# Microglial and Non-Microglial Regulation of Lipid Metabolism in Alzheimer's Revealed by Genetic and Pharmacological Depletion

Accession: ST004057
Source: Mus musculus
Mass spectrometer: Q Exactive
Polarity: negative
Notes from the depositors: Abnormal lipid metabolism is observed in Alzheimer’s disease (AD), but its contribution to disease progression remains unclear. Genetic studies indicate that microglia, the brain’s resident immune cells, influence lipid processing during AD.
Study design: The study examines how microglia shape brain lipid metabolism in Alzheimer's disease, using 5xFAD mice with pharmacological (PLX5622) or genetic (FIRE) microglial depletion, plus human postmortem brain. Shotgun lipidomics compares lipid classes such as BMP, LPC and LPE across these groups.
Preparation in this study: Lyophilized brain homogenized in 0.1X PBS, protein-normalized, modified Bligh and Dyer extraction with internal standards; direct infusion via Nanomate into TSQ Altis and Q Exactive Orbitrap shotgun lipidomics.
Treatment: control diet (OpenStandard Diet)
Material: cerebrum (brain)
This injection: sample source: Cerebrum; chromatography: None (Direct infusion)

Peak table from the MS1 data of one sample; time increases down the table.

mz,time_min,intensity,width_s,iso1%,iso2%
729.561,3.18,5.2e4,5,-,-
812.443,3.18,5.1e4,4,-,-
821.544,3.18,5.0e4,4,-,-
936.935,3.18,4.8e4,4,-,-
730.546,3.18,4.8e4,4,-,-
876.428,3.18,4.5e4,4,-,-
683.499,3.18,4.3e4,4,-,-
587.502,3.18,4.2e4,6,-,-
776.435,3.18,4.1e4,8,-,-
639.461,3.18,4.0e4,5,-,-
989.088,3.18,3.9e4,7,-,-
634.947,3.18,3.8e4,4,-,-
868.949,3.18,3.6e4,4,-,-
762.999,3.18,3.6e4,8,-,-
585.311,3.18,3.5e4,4,-,-
784.986,3.18,3.5e4,7,-,-
800.931,3.18,3.4e4,5,-,-
601.361,3.18,3.4e4,4,-,-
911.558,3.18,3.3e4,7,-,-
909.423,3.18,3.1e4,4,102,-
621.450,3.18,3.0e4,3,-,-
957.128,3.18,3.0e4,5,-,-
788.972,3.18,2.7e4,5,-,-
759.535,3.18,2.6e4,3,-,-
944.542,3.20,7.1e4,5,-,-
557.334,3.20,3.1e4,5,-,-
584.355,3.20,3.0e4,4,-,-
738.501,3.21,9.8e4,5,-,-
866.501,3.21,6.6e4,5,-,-
563.302,3.21,3.6e4,2,-,-
763.424,3.21,3.0e4,6,-,-
684.943,3.21,2.4e4,4,-,-
916.601,3.25,2.9e4,4,-,-
957.787,3.25,2.3e4,3,-,-
673.393,3.26,2.7e5,3,36,-
771.392,3.26,2.5e5,3,33,-
820.851,3.26,2.4e5,3,-,-
708.435,3.26,2.3e5,3,56,-
746.511,3.26,2.3e5,3,-,-
741.382,3.26,2.2e5,3,47,-
